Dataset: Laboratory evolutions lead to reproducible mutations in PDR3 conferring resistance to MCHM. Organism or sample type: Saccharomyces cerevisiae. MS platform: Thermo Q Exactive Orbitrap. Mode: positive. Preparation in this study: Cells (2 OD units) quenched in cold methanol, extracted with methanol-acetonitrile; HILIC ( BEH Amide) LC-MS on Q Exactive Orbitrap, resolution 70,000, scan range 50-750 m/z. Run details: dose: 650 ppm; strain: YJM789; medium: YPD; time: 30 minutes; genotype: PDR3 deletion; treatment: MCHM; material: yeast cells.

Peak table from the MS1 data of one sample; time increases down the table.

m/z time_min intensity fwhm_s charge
91.055 1.44 9.0e5 4 -
177.075 1.44 8.5e5 5 -
73.029 1.44 4.9e5 3 -
144.081 1.45 2.0e6 5 -
351.176 1.45 1.9e6 6 1
249.107 1.45 1.4e6 3 -
253.127 1.45 9.0e5 3 -
328.223 1.45 8.4e5 3 -
75.032 1.45 7.7e5 4 -
184.095 1.45 6.1e5 3 -
74.024 1.45 5.5e5 7 -
121.078 1.45 5.3e5 3 -
148.076 1.45 4.2e5 2 -
55.019 1.45 3.7e5 3 -
69.071 1.47 2.0e6 3 -
148.097 1.47 2.0e6 3 -
190.013 1.47 1.2e6 4 -
163.978 1.47 8.5e5 2 -
115.076 1.47 5.8e5 5 -
87.093 1.47 5.0e5 5 -
146.081 1.47 4.5e5 5 -
156.077 1.47 4.0e5 5 -
244.130 1.47 3.8e5 5 -
331.191 1.47 3.1e5 22 -
146.060 1.48 1.7e6 4 -
209.092 1.48 1.4e6 2 -
200.069 1.48 8.5e5 5 -
130.065 1.48 7.9e5 5 -
354.240 1.48 3.6e5 6 -
140.082 1.49 2.1e6 5 -
83.064 1.49 9.6e5 6 -
179.028 1.49 7.8e5 6 -
118.123 1.49 6.1e5 20 -
113.518 1.49 4.7e5 2 -
184.986 1.49 4.7e5 2 -
226.024 1.49 4.5e5 3 -
140.011 1.49 4.1e5 4 -
171.186 1.49 3.8e5 15 -
109.023 1.49 3.5e5 4 -
539.298 1.49 2.2e5 13 -
209.996 1.51 1.3e6 2 -
237.124 1.51 1.3e6 3 -
151.058 1.51 1.1e6 2 -
143.082 1.51 1.0e6 3 -
102.056 1.51 6.2e5 6 -
281.009 1.51 4.4e5 4 -
159.077 1.51 4.2e5 3 -
84.912 1.51 3.8e5 10 -
170.081 1.51 3.5e5 10 -
217.119 1.51 3.1e5 4 -
86.909 1.51 2.1e5 6 -
385.245 1.52 2.2e6 4 -
288.192 1.52 2.1e6 4 -
309.932 1.52 1.7e6 2 -
117.068 1.52 1.5e6 3 -
176.009 1.52 1.2e6 4 -
196.049 1.52 1.1e6 2 -
157.097 1.52 1.1e6 4 -
241.998 1.52 1.0e6 4 -
393.893 1.52 9.0e5 2 -
227.969 1.52 8.3e5 2 -
193.981 1.52 8.1e5 2 -
275.944 1.52 8.1e5 2 -
71.069 1.52 6.8e5 3 -
58.066 1.52 6.4e5 5 -
326.148 1.52 4.6e5 3 -
477.854 1.52 3.7e5 3 -
237.988 1.54 2.4e6 2 -
178.024 1.54 1.2e6 3 -
55.055 1.54 9.9e5 3 -
281.150 1.54 9.6e5 3 -
423.201 1.54 9.1e5 4 -
195.996 1.54 7.5e5 4 -
96.081 1.54 7.0e5 3 -
139.915 1.54 6.2e5 10 -
114.893 1.54 3.7e5 8 -
232.811 1.54 2.0e5 6 -
411.178 1.54 9.9e4 9 -
274.873 1.55 2.1e6 7 -
112.896 1.55 9.4e5 10 -
237.087 1.55 6.0e5 3 -
148.043 1.55 5.4e5 5 -
297.004 1.55 4.8e5 3 -
280.819 1.55 4.3e5 6 -
337.161 1.55 4.1e5 4 -
208.014 1.55 4.0e5 6 -
80.988 1.55 3.8e5 8 -
174.896 1.55 3.4e5 10 -
90.092 1.55 3.1e5 6 -
282.816 1.55 3.0e5 6 -
76.076 1.55 2.4e5 7 -
171.077 1.55 2.3e5 5 -
138.066 1.55 1.6e5 17 -
268.946 1.55 1.4e5 8 -
267.033 1.56 1.6e6 3 -
432.958 1.56 1.5e6 3 -
299.020 1.56 1.4e6 2 -
312.132 1.56 1.4e6 3 -
188.034 1.56 1.0e6 2 -
190.121 1.56 7.2e5 2 -
165.114 1.56 5.7e5 4 -
177.135 1.56 5.1e5 2 -
121.017 1.56 3.8e5 6 -
441.189 1.56 3.3e5 13 -
310.176 1.56 3.0e5 6 -
360.833 1.56 2.3e5 6 -
305.136 1.56 2.1e5 6 -
347.183 1.56 2.0e5 10 -
445.293 1.56 2.0e5 9 -
167.155 1.56 1.9e5 12 -
411.141 1.56 1.5e5 11 -
339.121 1.56 1.4e5 7 -
489.319 1.56 1.2e5 6 -
286.176 1.58 2.2e6 5 1
542.732 1.58 1.8e6 5 -
116.082 1.58 1.6e6 3 -
460.768 1.58 1.2e6 5 -
516.920 1.58 9.8e5 3 -
267.134 1.58 8.1e5 3 -
358.835 1.58 7.6e5 6 -
171.113 1.58 7.4e5 5 -
294.844 1.58 5.1e5 6 -
442.796 1.58 5.0e5 6 -
106.951 1.58 5.0e5 10 -
324.132 1.58 4.6e5 3 -
526.758 1.58 4.0e5 5 -
296.804 1.58 3.8e5 6 -
309.062 1.58 3.6e5 5 -
306.147 1.58 2.6e5 6 -
712.652 1.58 2.5e5 4 -
546.728 1.58 2.3e5 4 -
610.719 1.58 2.2e5 4 -
126.921 1.58 1.8e5 5 -
109.917 1.58 1.7e5 6 -
393.023 1.58 1.7e5 4 -
256.983 1.58 1.6e5 7 -
528.756 1.58 1.4e5 3 -
307.838 1.58 1.4e5 3 -
255.134 1.58 1.4e5 3 -
464.726 1.58 1.3e5 6 -
295.095 1.58 8.9e4 6 -
544.730 1.59 9.8e5 5 -
190.912 1.59 8.1e5 8 -
626.693 1.59 7.4e5 5 -
371.229 1.59 7.2e5 3 -
628.691 1.59 4.4e5 4 -
276.872 1.59 3.8e5 8 -
710.654 1.59 3.6e5 5 -
212.852 1.59 2.8e5 8 -
159.092 1.59 2.8e5 2 -
462.766 1.59 2.7e5 6 -
289.141 1.59 2.7e5 9 -
409.184 1.59 2.6e5 6 -
223.876 1.59 2.5e5 6 -
194.855 1.59 2.4e5 9 -
327.121 1.59 2.4e5 11 -
380.765 1.59 2.3e5 6 -
210.883 1.59 2.0e5 6 -
444.794 1.59 1.8e5 4 -
352.816 1.59 1.2e5 5 -
341.955 1.60 2.4e6 2 -
425.916 1.60 2.1e6 3 -
212.843 1.60 1.6e6 8 -
357.240 1.60 1.2e6 10 1
453.168 1.60 9.0e5 14 1
233.079 1.60 7.9e5 9 -
58.066 1.60 5.9e5 4 -
401.267 1.60 5.4e5 12 1
277.105 1.60 4.7e5 10 -
332.218 1.60 3.8e5 4 -
214.841 1.60 3.4e5 7 -
127.051 1.60 2.9e5 3 -
231.100 1.60 2.1e5 6 -
429.298 1.60 2.0e5 11 -
347.208 1.60 1.5e5 3 -
298.802 1.60 1.3e5 6 -
385.162 1.60 1.2e5 8 -
399.251 1.60 1.1e5 8 -
459.309 1.60 8.0e4 4 -
251.151 1.62 1.8e6 4 -
147.044 1.62 1.1e6 3 -
119.050 1.62 1.0e6 3 -
242.019 1.62 7.5e5 3 -
83.058 1.62 6.7e5 10 -
262.119 1.62 6.3e5 3 -
385.272 1.62 4.6e5 10 1
118.066 1.62 2.3e5 4 -
321.131 1.62 2.3e5 11 -
107.049 1.62 1.9e5 3 -
311.126 1.62 1.6e5 6 -
297.110 1.62 1.5e5 6 -
353.136 1.62 9.4e4 6 -
330.060 1.63 1.8e6 5 1
174.887 1.63 1.7e6 9 -
87.045 1.63 1.5e6 3 -
360.213 1.63 1.4e6 3 -
176.071 1.63 1.3e6 4 -
86.061 1.63 1.3e6 4 -
167.082 1.63 9.2e5 3 -
154.098 1.63 7.9e5 3 -
